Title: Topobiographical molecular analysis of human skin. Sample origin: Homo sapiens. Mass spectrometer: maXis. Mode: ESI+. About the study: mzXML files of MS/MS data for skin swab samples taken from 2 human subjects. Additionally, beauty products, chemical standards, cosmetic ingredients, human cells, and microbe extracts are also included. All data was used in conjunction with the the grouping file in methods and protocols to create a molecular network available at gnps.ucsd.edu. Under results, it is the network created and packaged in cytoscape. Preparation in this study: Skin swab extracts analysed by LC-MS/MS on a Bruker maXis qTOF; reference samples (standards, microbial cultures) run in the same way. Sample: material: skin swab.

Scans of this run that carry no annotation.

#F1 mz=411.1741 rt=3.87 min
M/Z:
105.032,195.140,199.144,217.081,218.085,219.093,251.157,267.151,351.138,409.253
Abundance:
12,11,13,100,25,13,17,13,14,30

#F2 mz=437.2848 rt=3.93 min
M/Z:
141.094,249.144,267.195,316.130,319.156,339.218,435.158,435.231,435.263,437.285
Abundance:
3,2,2,2,3,3,2,15,13,100

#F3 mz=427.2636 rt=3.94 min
M/Z:
97.061,161.061,165.092,233.085,275.129,324.140,336.133,395.245,396.166,427.266
Abundance:
12,13,10,9,22,15,11,12,10,100

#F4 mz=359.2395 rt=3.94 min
M/Z:
105.032,106.035,163.074,164.080,177.166,179.005,181.091,269.112,327.209,359.242
Abundance:
58,8,100,12,8,8,10,9,9,17

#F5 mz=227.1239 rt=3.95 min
M/Z:
105.032,109.100,121.099,127.109,149.057,151.110,167.140,207.141,210.157,227.124
Abundance:
11,8,7,6,14,6,8,5,6,100

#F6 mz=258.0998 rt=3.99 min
M/Z:
105.032,106.036,163.074,164.077,179.000,197.010,215.022,239.127,240.128,258.099
Abundance:
56,9,100,16,4,4,3,43,14,51

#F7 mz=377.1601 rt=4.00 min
M/Z:
105.031,160.990,188.106,191.065,197.013,215.025,219.137,258.099,295.081,313.093
Abundance:
7,8,4,4,12,5,4,100,8,6

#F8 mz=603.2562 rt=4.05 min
M/Z:
215.022,261.107,262.110,342.220,365.133,365.193,366.138,367.095,367.132,367.210
Abundance:
5,40,8,5,100,6,31,5,6,5

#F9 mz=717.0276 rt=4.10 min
M/Z:
129.068,131.085,205.100,377.218,447.193,613.818,710.685,711.030,711.356,717.031
Abundance:
20,13,12,14,13,11,15,11,13,100

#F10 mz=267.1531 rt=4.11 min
M/Z:
128.031,145.102,181.102,191.142,209.117,249.141,249.178,250.153,265.174,267.155
Abundance:
9,9,7,13,12,7,10,7,12,100

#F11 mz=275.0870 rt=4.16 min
M/Z:
103.055,119.083,171.116,177.055,179.079,199.160,209.058,241.086,259.176,275.088
Abundance:
6,6,5,4,5,5,4,5,4,100

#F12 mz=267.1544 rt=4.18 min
M/Z:
117.066,143.106,165.123,207.100,207.139,209.117,233.197,249.149,265.141,267.155
Abundance:
7,7,7,9,7,9,8,7,10,100

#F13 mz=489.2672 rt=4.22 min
M/Z:
163.112,227.127,265.141,283.152,301.165,355.175,435.235,436.240,453.245,471.258
Abundance:
23,65,48,58,24,35,39,28,56,100

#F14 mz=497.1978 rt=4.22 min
M/Z:
147.047,259.093,260.096,261.108,262.113,437.172,477.297,495.210,495.274,497.195
Abundance:
7,100,15,81,9,10,6,8,8,32

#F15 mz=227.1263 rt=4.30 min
M/Z:
107.084,109.101,123.116,125.097,127.073,149.059,171.099,178.125,189.111,227.127
Abundance:
10,14,9,21,9,30,15,9,16,100

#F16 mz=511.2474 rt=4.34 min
M/Z:
183.067,219.092,237.100,327.183,345.193,363.206,364.205,489.312,509.321,511.249
Abundance:
30,30,51,26,63,100,62,28,25,89

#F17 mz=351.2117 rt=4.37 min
M/Z:
146.109,147.101,183.093,208.105,213.151,217.114,249.108,277.214,349.196,351.214
Abundance:
4,5,5,4,4,4,4,4,12,100

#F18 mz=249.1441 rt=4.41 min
M/Z:
82.058,105.032,113.059,119.019,120.043,219.081,230.112,240.122,247.130,249.144
Abundance:
7,7,8,7,7,7,7,8,27,100

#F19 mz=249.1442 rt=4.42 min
M/Z:
113.057,190.129,207.137,211.133,217.021,219.109,230.107,233.107,247.129,249.144
Abundance:
8,8,9,15,10,9,11,15,49,100

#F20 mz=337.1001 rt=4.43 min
M/Z:
122.062,139.110,153.098,219.095,281.146,305.174,317.169,335.182,335.216,337.102
Abundance:
6,5,4,6,5,5,7,21,6,100

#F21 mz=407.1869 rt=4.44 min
M/Z:
229.140,252.126,279.141,324.120,353.229,363.144,371.239,405.218,405.260,407.188
Abundance:
10,5,5,4,5,4,17,10,9,100

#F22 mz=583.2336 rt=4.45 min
M/Z:
135.083,155.091,227.132,347.180,365.134,413.215,523.205,580.363,581.369,583.233
Abundance:
11,6,8,6,7,9,12,17,17,100

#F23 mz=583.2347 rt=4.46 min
M/Z:
119.084,124.082,125.098,143.082,267.159,377.244,391.223,580.348,581.364,583.236
Abundance:
7,14,7,8,8,8,8,13,23,100

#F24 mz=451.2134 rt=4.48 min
M/Z:
109.099,221.118,281.149,322.174,323.164,391.201,431.290,449.174,449.254,451.213
Abundance:
3,2,2,4,2,2,2,8,7,100

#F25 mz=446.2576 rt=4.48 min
M/Z:
103.020,145.066,147.046,189.091,233.118,245.137,259.148,321.172,322.171,411.243
Abundance:
23,47,19,15,38,15,15,100,26,15

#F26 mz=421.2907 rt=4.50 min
M/Z:
151.112,223.106,259.164,261.111,293.206,402.267,403.285,419.237,419.270,421.291
Abundance:
10,12,11,15,12,12,11,39,33,100

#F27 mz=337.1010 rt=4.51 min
M/Z:
119.085,125.972,173.127,193.157,204.154,335.147,335.181,335.216,335.289,337.103
Abundance:
4,4,4,4,4,4,5,16,4,100

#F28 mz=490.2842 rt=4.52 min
M/Z:
145.067,147.046,191.072,233.120,235.096,321.178,365.197,366.199,469.239,490.282
Abundance:
19,40,14,16,19,16,100,21,17,12

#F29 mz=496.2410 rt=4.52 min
M/Z:
99.045,109.064,205.158,235.124,261.108,262.102,463.262,493.272,493.306,496.242
Abundance:
7,11,7,8,61,7,8,7,10,100

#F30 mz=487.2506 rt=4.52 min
M/Z:
145.066,147.046,189.092,235.103,245.135,299.146,365.198,366.198,469.239,470.246
Abundance:
21,37,21,20,20,24,100,34,53,25

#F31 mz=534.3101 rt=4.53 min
M/Z:
103.021,147.046,191.072,235.097,279.123,367.177,409.224,410.225,411.221,534.308
Abundance:
12,47,22,14,16,16,100,37,11,36

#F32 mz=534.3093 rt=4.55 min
M/Z:
103.020,147.046,191.072,233.116,235.099,279.125,367.175,409.224,410.225,534.307
Abundance:
12,39,22,7,7,9,7,100,20,25

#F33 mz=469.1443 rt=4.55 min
M/Z:
183.104,233.083,246.136,249.146,261.109,343.225,419.281,437.250,467.257,469.146
Abundance:
5,8,4,9,7,4,4,6,8,100

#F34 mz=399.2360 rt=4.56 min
M/Z:
99.041,105.032,113.061,127.107,171.103,189.110,211.132,227.128,365.223,399.236
Abundance:
15,16,17,14,24,24,37,25,16,100

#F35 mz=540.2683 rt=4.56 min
M/Z:
103.022,147.046,191.074,235.099,451.313,498.495,503.299,521.327,537.333,540.270
Abundance:
36,50,44,49,36,50,39,36,54,100

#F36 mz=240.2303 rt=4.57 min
M/Z:
105.032,125.092,141.014,153.090,163.074,164.079,166.060,183.172,208.113,240.231
Abundance:
22,2,2,3,20,4,2,4,3,100

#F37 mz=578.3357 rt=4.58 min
M/Z:
103.020,147.045,191.073,235.098,337.102,411.205,453.250,454.251,455.252,578.338
Abundance:
17,38,18,18,21,10,100,29,15,56

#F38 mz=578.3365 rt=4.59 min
M/Z:
147.044,191.067,235.100,337.103,411.212,441.208,453.249,454.250,575.314,578.342
Abundance:
27,29,27,75,30,28,100,35,26,79

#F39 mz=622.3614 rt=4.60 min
M/Z:
101.040,103.020,147.046,191.071,235.098,455.227,497.277,498.279,499.279,622.361
Abundance:
12,12,37,23,22,13,87,25,12,100

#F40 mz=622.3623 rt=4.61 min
M/Z:
103.019,147.046,191.072,235.097,277.150,279.121,323.151,497.277,498.281,622.364
Abundance:
9,39,19,15,9,18,10,79,34,100

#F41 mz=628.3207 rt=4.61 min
M/Z:
107.085,151.111,191.071,225.156,227.120,537.263,541.299,609.352,626.340,628.323
Abundance:
13,15,13,14,13,15,15,13,14,100

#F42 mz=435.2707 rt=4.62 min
M/Z:
227.125,229.143,245.136,399.235,400.245,401.244,433.180,433.250,433.292,435.267
Abundance:
45,24,20,39,9,10,9,28,15,100

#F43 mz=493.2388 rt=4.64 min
M/Z:
111.042,201.110,202.116,273.169,274.170,401.217,402.217,473.275,474.276,493.239
Abundance:
18,37,8,100,28,76,27,42,19,37

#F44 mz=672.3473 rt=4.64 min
M/Z:
107.084,147.113,149.097,173.091,205.119,263.158,543.310,669.275,670.298,672.347
Abundance:
21,27,27,22,27,26,20,24,25,100

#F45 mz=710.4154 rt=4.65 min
M/Z:
103.021,119.015,147.047,191.071,365.138,366.132,585.329,586.335,673.667,710.414
Abundance:
12,11,26,12,30,13,43,15,17,100

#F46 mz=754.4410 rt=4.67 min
M/Z:
103.018,129.070,145.066,147.046,163.109,193.096,297.177,629.361,630.351,754.443
Abundance:
21,18,22,31,18,15,17,36,18,100

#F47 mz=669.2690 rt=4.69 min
M/Z:
123.079,129.070,133.099,253.127,369.160,382.900,405.232,415.214,635.307,669.274
Abundance:
8,8,10,7,7,9,9,8,7,100

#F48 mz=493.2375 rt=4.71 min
M/Z:
109.105,165.123,211.124,225.117,455.305,473.274,477.283,477.324,491.288,493.239
Abundance:
5,5,6,5,6,6,6,4,9,100

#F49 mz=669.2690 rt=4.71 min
M/Z:
169.102,185.133,279.255,280.264,288.292,298.279,316.283,331.181,667.351,669.273
Abundance:
15,9,10,15,19,9,39,10,11,100

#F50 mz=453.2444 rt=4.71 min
M/Z:
125.063,201.168,227.128,278.183,415.289,416.254,437.251,451.228,451.262,453.244
Abundance:
8,8,14,9,8,9,9,9,17,100

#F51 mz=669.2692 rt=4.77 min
M/Z:
115.052,125.096,128.060,129.073,143.085,154.071,223.093,233.131,667.336,669.269
Abundance:
20,13,19,17,15,13,12,13,28,100

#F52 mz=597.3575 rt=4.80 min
M/Z:
133.106,194.122,227.136,245.130,379.236,551.316,565.355,594.331,595.341,597.357
Abundance:
9,9,16,14,10,17,11,12,25,100

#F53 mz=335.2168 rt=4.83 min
M/Z:
105.032,149.059,150.061,201.123,223.094,316.279,317.204,333.161,333.203,335.218
Abundance:
2,4,9,4,3,5,2,2,11,100

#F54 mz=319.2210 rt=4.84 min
M/Z:
177.092,183.134,191.098,208.093,259.168,261.108,280.156,285.204,317.178,319.222
Abundance:
9,8,8,9,8,10,11,8,14,100

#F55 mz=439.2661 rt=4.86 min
M/Z:
137.096,159.113,171.099,189.112,195.139,213.144,227.124,334.158,437.206,439.268
Abundance:
13,13,20,11,11,11,12,10,11,100

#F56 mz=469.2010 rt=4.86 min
M/Z:
119.084,147.115,262.108,265.184,330.234,409.181,413.276,436.289,467.334,469.204
Abundance:
6,5,4,5,4,11,5,6,5,100

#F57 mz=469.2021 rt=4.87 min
M/Z:
119.084,147.112,245.140,261.107,295.196,360.132,409.179,436.308,467.251,469.203
Abundance:
5,4,4,14,6,4,8,4,4,100

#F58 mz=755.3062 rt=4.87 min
M/Z:
129.068,145.100,171.114,178.139,181.094,195.116,253.158,254.158,614.281,755.308
Abundance:
10,16,12,10,11,18,16,11,12,100

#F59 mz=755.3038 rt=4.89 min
M/Z:
105.068,131.084,143.086,145.099,149.099,167.084,253.160,365.133,751.362,755.308
Abundance:
11,7,6,12,6,11,7,7,7,100

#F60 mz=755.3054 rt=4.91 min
M/Z:
128.062,129.070,130.075,141.068,195.114,235.145,365.132,455.198,456.204,755.309
Abundance:
10,16,12,16,13,10,10,14,10,100

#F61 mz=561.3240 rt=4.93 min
M/Z:
111.079,213.111,227.127,355.212,369.223,373.219,401.214,525.305,543.314,544.323
Abundance:
22,26,59,46,39,100,57,53,77,35

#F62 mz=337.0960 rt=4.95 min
M/Z:
150.992,169.078,211.093,247.082,271.165,279.232,291.123,301.220,320.131,335.216
Abundance:
22,24,26,23,22,23,23,30,22,100

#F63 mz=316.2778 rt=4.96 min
M/Z:
105.033,109.101,149.058,161.089,177.090,183.137,189.114,207.088,263.236,298.268
Abundance:
27,10,100,9,12,9,10,9,12,27

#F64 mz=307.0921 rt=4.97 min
M/Z:
151.073,175.110,189.165,205.114,228.095,243.055,249.144,291.191,305.172,307.092
Abundance:
13,9,8,12,8,13,10,11,13,100

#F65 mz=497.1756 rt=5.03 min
M/Z:
93.071,107.086,121.065,141.071,159.126,249.160,261.109,363.168,461.329,497.176
Abundance:
10,10,10,14,10,10,30,11,13,100

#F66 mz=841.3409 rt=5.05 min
M/Z:
119.083,121.060,129.070,131.084,169.104,253.138,286.267,339.196,837.396,841.345
Abundance:
10,10,16,12,10,10,10,12,13,100

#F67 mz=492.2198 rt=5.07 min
M/Z:
105.033,117.089,149.059,150.062,163.074,193.049,193.084,341.098,399.145,471.347
Abundance:
22,19,100,18,23,16,60,44,16,16

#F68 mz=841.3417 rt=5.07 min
M/Z:
95.047,105.069,143.085,167.084,221.133,279.173,481.216,541.242,601.261,841.345
Abundance:
8,9,11,7,11,10,12,7,8,100

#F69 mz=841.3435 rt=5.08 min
M/Z:
91.050,129.067,149.097,167.086,209.133,221.130,279.172,481.220,541.240,841.345
Abundance:
4,5,5,4,5,5,4,5,7,100

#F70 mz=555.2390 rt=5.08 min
M/Z:
117.069,131.082,132.087,145.099,149.096,163.075,495.212,539.362,553.325,555.240
Abundance:
13,17,13,13,10,11,12,12,11,100

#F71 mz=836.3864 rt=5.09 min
M/Z:
129.066,155.088,159.113,181.099,245.132,421.204,481.230,639.306,699.308,836.393
Abundance:
78,40,39,43,42,39,41,67,40,100

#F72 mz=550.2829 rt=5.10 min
M/Z:
105.067,117.068,131.083,173.130,233.151,293.173,337.102,473.235,547.361,548.370
Abundance:
29,33,38,51,100,23,55,48,41,38

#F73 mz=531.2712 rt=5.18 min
M/Z:
107.083,111.043,119.085,133.062,261.112,263.084,263.133,494.260,529.313,531.267
Abundance:
12,15,100,25,17,13,12,14,16,33

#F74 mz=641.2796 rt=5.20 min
M/Z:
171.033,228.056,241.072,245.068,246.064,603.379,607.323,625.353,639.395,641.285
Abundance:
14,12,12,26,14,11,12,16,14,100

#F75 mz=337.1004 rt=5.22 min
M/Z:
99.042,204.117,205.124,251.120,259.121,275.190,277.216,335.179,335.218,337.103
Abundance:
3,3,3,3,3,4,3,5,47,100

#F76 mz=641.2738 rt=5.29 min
M/Z:
119.082,129.068,157.096,199.146,227.123,335.210,627.361,639.273,639.329,641.278
Abundance:
5,5,7,6,7,6,5,5,6,100

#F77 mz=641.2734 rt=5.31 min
M/Z:
107.084,135.118,157.099,199.145,282.278,283.285,300.290,301.285,638.325,641.276
Abundance:
12,11,11,14,54,15,43,16,10,100

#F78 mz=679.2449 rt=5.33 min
M/Z:
300.293,335.224,337.103,338.111,339.104,365.133,365.209,366.139,367.156,677.404
Abundance:
6,7,31,5,7,100,6,16,4,7

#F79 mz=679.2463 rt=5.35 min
M/Z:
107.047,125.061,337.105,338.108,365.134,365.197,365.227,366.138,367.138,677.397
Abundance:
6,4,62,14,100,5,4,31,3,3

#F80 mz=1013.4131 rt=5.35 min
M/Z:
143.070,143.085,233.133,271.151,292.179,391.219,473.231,475.276,653.285,1013.419
Abundance:
10,11,11,9,9,12,10,10,9,100

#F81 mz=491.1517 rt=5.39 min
M/Z:
105.032,149.059,160.989,267.053,334.095,335.097,371.078,389.090,475.105,476.108
Abundance:
12,13,3,3,100,10,6,2,15,3

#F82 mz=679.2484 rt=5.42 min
M/Z:
105.068,123.076,337.104,338.106,339.120,365.134,366.136,367.138,641.426,677.468
Abundance:
4,3,45,9,3,100,18,4,3,4

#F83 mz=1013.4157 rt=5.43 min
M/Z:
129.070,145.098,179.081,191.079,235.120,593.270,713.313,773.326,1011.463,1013.417
Abundance:
8,7,6,6,6,7,12,6,7,100

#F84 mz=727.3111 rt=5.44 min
M/Z:
111.077,117.069,141.068,156.091,169.103,177.090,225.162,411.232,415.230,727.312
Abundance:
7,6,6,6,7,5,10,8,7,100

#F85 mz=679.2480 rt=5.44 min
M/Z:
337.102,338.108,339.109,361.226,365.134,366.137,367.140,367.209,676.417,677.421
Abundance:
64,9,5,4,100,21,10,4,4,4

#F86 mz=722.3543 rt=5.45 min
M/Z:
91.052,145.099,155.086,285.180,345.204,405.227,645.311,646.318,647.313,722.363
Abundance:
34,20,35,17,53,39,100,22,26,29

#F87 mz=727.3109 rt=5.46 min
M/Z:
95.084,105.071,119.083,157.101,169.104,197.130,225.161,337.100,411.231,727.313
Abundance:
7,7,6,6,7,7,10,10,9,100

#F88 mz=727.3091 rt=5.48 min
M/Z:
129.072,145.095,155.083,171.115,183.115,285.189,337.101,415.248,725.425,727.315
Abundance:
15,11,13,13,14,12,31,13,13,100

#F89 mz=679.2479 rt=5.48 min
M/Z:
245.223,263.239,337.103,337.279,338.110,365.135,366.133,624.964,662.429,677.391
Abundance:
6,7,58,10,22,100,23,5,5,7

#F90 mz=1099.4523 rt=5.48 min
M/Z:
417.242,477.274,739.330,799.355,800.345,859.369,979.408,1094.519,1097.477,1099.456
Abundance:
9,9,12,15,10,16,9,10,8,100

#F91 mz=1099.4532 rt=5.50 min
M/Z:
155.084,221.128,739.323,799.357,800.357,859.374,919.391,920.396,1095.483,1099.457
Abundance:
11,11,18,11,14,14,20,13,12,100

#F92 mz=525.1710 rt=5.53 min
M/Z:
133.101,149.059,149.095,149.131,227.123,257.065,491.331,505.332,507.279,525.172
Abundance:
5,10,6,5,6,7,6,5,5,100

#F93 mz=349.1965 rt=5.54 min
M/Z:
148.087,149.058,207.140,207.174,265.207,309.167,311.266,328.188,345.187,349.197
Abundance:
7,19,8,7,7,8,7,8,7,100

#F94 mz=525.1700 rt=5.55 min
M/Z:
109.099,150.058,209.153,217.147,457.370,473.363,490.353,523.316,523.359,525.174
Abundance:
6,6,5,5,5,6,5,5,7,100

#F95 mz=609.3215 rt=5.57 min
M/Z:
139.073,209.156,319.224,337.099,338.112,365.132,606.283,607.338,607.393,609.322
Abundance:
13,14,12,12,12,12,13,28,10,100

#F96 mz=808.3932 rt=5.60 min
M/Z:
155.082,209.128,251.179,311.199,431.246,492.259,671.336,731.347,732.354,808.396
Abundance:
44,31,66,41,67,32,34,100,42,96

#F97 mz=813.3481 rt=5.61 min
M/Z:
93.068,128.061,129.068,159.117,181.101,209.131,251.181,573.264,793.454,813.351
Abundance:
7,7,8,5,7,5,7,7,5,100

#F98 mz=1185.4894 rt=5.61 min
M/Z:
197.129,245.130,825.356,826.366,1005.427,1065.458,1066.446,1181.524,1182.542,1185.492
Abundance:
9,10,10,10,12,10,11,10,9,100

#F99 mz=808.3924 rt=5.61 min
M/Z:
119.083,155.087,181.102,251.181,371.220,431.241,731.349,732.351,733.348,808.395
Abundance:
23,29,24,52,34,29,100,26,29,88

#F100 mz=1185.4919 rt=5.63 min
M/Z:
195.118,825.369,885.392,886.394,945.417,1005.432,1006.433,1065.447,1125.460,1185.492
Abundance:
11,19,12,16,15,18,10,16,13,100
